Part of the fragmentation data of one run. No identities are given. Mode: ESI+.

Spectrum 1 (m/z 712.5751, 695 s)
* 646.6065,96
* 645.6034,439
* 644.5939,879
* 644.5239,134
* 644.4185,79
* 345.2395,53
* 344.2247,245
* 344.1953,76
* 343.2280,1000
* 342.1476,55

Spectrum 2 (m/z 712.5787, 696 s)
* 646.5492,55
* 645.6035,425
* 644.6014,836
* 644.4909,80
* 344.2342,137
* 343.2222,1000
* 343.1588,95
* 170.0647,48
* 135.0096,46
* 95.0808,56

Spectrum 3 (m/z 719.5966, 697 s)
* 719.5915,453
* 717.5899,42
* 352.2505,122
* 351.2513,1000
* 351.1705,67
* 349.2424,42
* 243.9464,50
* 226.9537,89
* 158.9672,32
* 135.0004,32

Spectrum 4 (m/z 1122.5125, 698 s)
* 850.5787,93
* 808.5865,154
* 784.5803,139
* 783.5712,443
* 782.5663,1000
* 724.4930,113
* 723.4992,126
* 430.9181,86
* 226.9512,220
* 146.9827,116

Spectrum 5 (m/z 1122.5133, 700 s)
* 850.5536,147
* 808.5834,222
* 784.5663,215
* 783.5778,325
* 783.5151,160
* 782.5677,1000
* 723.4982,169
* 599.4976,96
* 226.9549,179
* 146.9795,108

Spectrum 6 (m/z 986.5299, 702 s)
* 784.5775,156
* 783.5688,532
* 782.5661,1000
* 724.4894,142
* 723.4925,355
* 600.5094,81
* 599.4987,241
* 226.9510,142
* 158.9660,133
* 146.9814,427

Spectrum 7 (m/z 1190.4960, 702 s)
* 851.5567,126
* 850.5579,253
* 809.6008,168
* 809.5391,166
* 808.5773,238
* 783.5726,422
* 783.5080,235
* 782.5640,1000
* 723.4772,162
* 146.9758,132

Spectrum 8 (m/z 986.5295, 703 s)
* 784.5833,120
* 784.5571,112
* 783.5723,396
* 782.5688,1000
* 724.4960,190
* 723.4964,263
* 599.5004,211
* 577.5206,76
* 226.9452,116
* 146.9809,275

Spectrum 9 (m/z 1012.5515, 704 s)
* 810.5900,312
* 809.5869,304
* 808.5839,1000
* 782.5767,143
* 750.5178,138
* 749.5120,316
* 625.5139,157
* 226.9534,390
* 158.9667,132
* 146.9803,243

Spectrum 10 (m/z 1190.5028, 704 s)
* 850.5659,180
* 809.5933,175
* 809.5538,106
* 808.5851,387
* 784.5576,198
* 783.5709,452
* 782.5681,1000
* 756.5520,93
* 723.4794,167
* 599.4966,110

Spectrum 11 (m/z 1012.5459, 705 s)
* 876.5770,117
* 810.5957,296
* 810.5328,115
* 809.5919,492
* 808.5802,1000
* 750.5251,137
* 749.5078,327
* 625.5179,142
* 226.9507,316
* 146.9808,286

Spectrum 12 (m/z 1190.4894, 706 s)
* 850.5654,280
* 810.5856,123
* 809.5693,103
* 808.5960,200
* 783.5781,514
* 782.5692,1000
* 749.5170,176
* 723.5063,217
* 226.9519,112
* 146.9857,142

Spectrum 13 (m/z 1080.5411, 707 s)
* 810.6154,240
* 810.5181,93
* 809.5823,537
* 808.5904,1000
* 808.4503,122
* 783.5417,125
* 782.5669,276
* 749.4999,169
* 625.5194,191
* 226.9506,263

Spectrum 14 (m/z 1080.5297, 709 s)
* 810.6021,154
* 809.5933,458
* 809.5455,148
* 808.5851,1000
* 808.4816,112
* 783.5547,124
* 782.5738,233
* 749.4991,154
* 226.9463,218
* 146.9837,129

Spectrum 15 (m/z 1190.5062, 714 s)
* 851.5728,119
* 850.5518,260
* 808.5814,434
* 784.5712,146
* 783.5780,611
* 782.5721,1000
* 782.4449,178
* 749.5146,153
* 723.4841,155
* 362.9217,115

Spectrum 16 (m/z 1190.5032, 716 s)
* 850.5629,174
* 809.5782,201
* 808.5878,356
* 784.5847,141
* 783.5704,453
* 782.5735,1000
* 782.4302,110
* 723.4935,259
* 226.9548,144
* 184.0725,117

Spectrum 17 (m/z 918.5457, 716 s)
* 784.5814,156
* 783.5668,434
* 782.5688,1000
* 725.4985,88
* 724.4944,223
* 723.4940,432
* 600.5034,119
* 599.5038,271
* 577.5078,163
* 146.9814,647

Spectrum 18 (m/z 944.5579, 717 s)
* 810.6048,282
* 810.5691,177
* 809.5820,547
* 808.5864,1000
* 751.5228,163
* 750.5174,231
* 749.5122,428
* 626.5259,178
* 625.5159,355
* 146.9817,676

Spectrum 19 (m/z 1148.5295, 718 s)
* 811.5966,157
* 810.6008,272
* 809.5838,606
* 808.5969,1000
* 808.4988,178
* 783.5554,156
* 782.5695,373
* 749.5079,169
* 184.0762,156
* 146.9828,180

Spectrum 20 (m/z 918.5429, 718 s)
* 784.5721,145
* 783.5720,522
* 782.5658,1000
* 724.4996,185
* 723.4961,478
* 600.5034,158
* 599.5024,352
* 578.5264,65
* 577.5201,192
* 146.9810,657

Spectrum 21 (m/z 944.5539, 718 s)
* 810.6053,386
* 809.5925,696
* 808.5884,1000
* 750.5045,282
* 749.5109,526
* 626.5113,194
* 625.5187,436
* 226.9515,164
* 164.9889,165
* 146.9828,792

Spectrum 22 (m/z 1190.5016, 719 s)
* 851.5525,144
* 850.5492,235
* 809.5969,165
* 808.5889,410
* 784.5920,116
* 783.5593,433
* 782.5739,1000
* 723.4902,116
* 226.9504,147
* 146.9841,158

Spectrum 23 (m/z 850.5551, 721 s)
* 784.5760,153
* 783.5692,420
* 782.5633,1000
* 724.4980,193
* 723.4930,428
* 600.5048,147
* 599.5017,458
* 578.5251,79
* 577.5211,209
* 146.9818,802

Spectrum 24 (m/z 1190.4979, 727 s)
* 810.5896,163
* 809.5849,247
* 808.5793,562
* 784.5740,130
* 783.5736,570
* 782.5625,1000
* 750.5060,115
* 723.4733,146
* 184.0717,281
* 146.9787,169

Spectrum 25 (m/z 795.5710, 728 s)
* 783.5645,322
* 782.5618,1000
* 750.5128,131
* 749.4968,323
* 724.4924,211
* 723.4948,487
* 625.5167,348
* 599.4958,224
* 184.0739,785
* 146.9827,848

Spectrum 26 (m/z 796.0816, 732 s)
* 783.5702,472
* 782.5676,1000
* 750.5146,165
* 749.5128,370
* 724.4977,191
* 723.4935,361
* 625.5201,266
* 599.5007,275
* 184.0730,459
* 146.9834,707

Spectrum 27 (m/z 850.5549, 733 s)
* 784.5780,93
* 783.5734,448
* 782.5677,1000
* 724.5010,225
* 723.4934,490
* 600.5021,181
* 599.5001,410
* 578.5251,66
* 577.5191,205
* 146.9824,687

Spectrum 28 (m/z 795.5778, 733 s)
* 783.5712,554
* 782.5704,1000
* 749.5156,439
* 724.4993,185
* 723.4955,407
* 626.5223,164
* 625.5153,262
* 599.5021,253
* 184.0745,303
* 146.9833,933

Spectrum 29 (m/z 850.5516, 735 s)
* 784.5698,150
* 783.5680,437
* 782.5647,1000
* 724.4935,207
* 723.4913,501
* 600.4987,195
* 599.4999,442
* 578.5219,85
* 577.5153,173
* 146.9811,592

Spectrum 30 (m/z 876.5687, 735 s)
* 810.5903,275
* 809.5861,433
* 808.5831,1000
* 750.5053,260
* 749.5101,613
* 626.5207,181
* 625.5144,555
* 603.5294,191
* 226.9513,374
* 146.9816,674

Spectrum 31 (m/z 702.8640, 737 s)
* 430.9119,37
* 362.9231,112
* 294.9419,29
* 228.9514,21
* 227.9540,38
* 226.9501,1000
* 184.0736,245
* 158.9638,251

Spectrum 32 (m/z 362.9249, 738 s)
* 226.9579,129
* 226.9346,128
* 203.0383,47
* 158.9652,1000

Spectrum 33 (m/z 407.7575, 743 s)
* 356.1936,300
* 355.1888,1000
* 353.1805,222
* 337.1760,269
* 335.1648,378
* 203.0228,206
* 191.0039,215
* 184.0713,338
* 181.0266,242
* 163.0144,694

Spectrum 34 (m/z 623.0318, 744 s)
* 623.0284,1000
* 558.0186,356
* 541.0111,172
* 540.0076,954
* 477.9896,421
* 475.9951,335
* 455.9881,200
* 415.9711,234
* 413.9730,160
* 393.9673,222

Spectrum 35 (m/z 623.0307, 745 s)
* 623.0314,955
* 558.0056,377
* 540.0056,1000
* 477.9841,393
* 475.9929,289
* 455.9854,172
* 413.9789,148
* 393.9669,209
* 351.9576,150
* 331.9511,159

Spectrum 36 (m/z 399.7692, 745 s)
* 358.2357,130
* 357.2302,561
* 340.2229,317
* 340.1775,123
* 339.2200,1000
* 331.2113,304
* 321.2142,209
* 184.0727,136
* 163.0158,310
* 133.9733,139

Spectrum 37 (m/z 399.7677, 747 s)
* 358.2332,115
* 357.2258,283
* 340.2237,200
* 339.2201,1000
* 331.2154,158
* 321.2039,104
* 311.1873,84
* 163.0187,171
* 133.9689,87
* 115.9626,106

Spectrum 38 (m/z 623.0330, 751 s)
* 623.0320,1000
* 558.0200,327
* 541.0097,137
* 540.0058,982
* 477.9876,323
* 475.9952,257
* 455.9879,220
* 415.9708,156
* 413.9784,130
* 393.9734,208

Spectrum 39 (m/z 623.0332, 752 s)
* 623.0326,894
* 558.0214,330
* 541.0109,147
* 540.0066,1000
* 477.9872,377
* 475.9953,251
* 455.9845,210
* 413.9756,142
* 393.9682,241
* 331.9530,146

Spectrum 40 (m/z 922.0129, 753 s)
* 922.0142,1000
* 789.9934,89
* 750.5776,44
* 732.8239,44
* 731.4226,53
* 652.4628,45
* 605.9318,43
* 601.7389,43
* 301.1390,208
* 301.0723,43

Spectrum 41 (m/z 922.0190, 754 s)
* 922.0147,1000
* 790.0031,93
* 677.9907,55
* 622.0128,80
* 573.2391,53
* 524.8181,40
* 337.2717,46
* 302.1514,68
* 301.1336,194
* 149.1852,43

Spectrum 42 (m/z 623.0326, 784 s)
* 623.0326,803
* 558.0175,300
* 541.0103,133
* 540.0056,1000
* 477.9890,367
* 475.9943,215
* 455.9865,161
* 415.9738,142
* 413.9772,163
* 393.9702,246

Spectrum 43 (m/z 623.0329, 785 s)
* 623.0318,890
* 558.0148,322
* 541.0085,125
* 540.0066,1000
* 477.9892,388
* 475.9936,245
* 455.9871,208
* 415.9709,170
* 413.9755,135
* 393.9720,282

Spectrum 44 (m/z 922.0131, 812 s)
* 922.0117,1000
* 790.0170,45
* 789.9658,19
* 694.8740,21
* 677.9620,26
* 647.7493,16
* 622.0261,20
* 305.2421,15
* 301.1357,61

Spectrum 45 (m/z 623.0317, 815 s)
* 623.0323,928
* 558.0159,358
* 541.0116,127
* 540.0065,1000
* 477.9891,412
* 475.9928,240
* 455.9882,227
* 413.9734,150
* 393.9691,233
* 331.9533,143

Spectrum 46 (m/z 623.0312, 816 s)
* 623.0328,936
* 558.0182,344
* 541.0079,119
* 540.0060,1000
* 477.9893,391
* 475.9939,222
* 455.9870,193
* 415.9677,131
* 413.9769,151
* 393.9706,216

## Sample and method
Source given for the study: animalia
Instrument: maXis
Preparation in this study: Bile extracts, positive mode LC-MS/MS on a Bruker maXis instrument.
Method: positive mode LC-MS/MS, maXis
Material: bile
Title: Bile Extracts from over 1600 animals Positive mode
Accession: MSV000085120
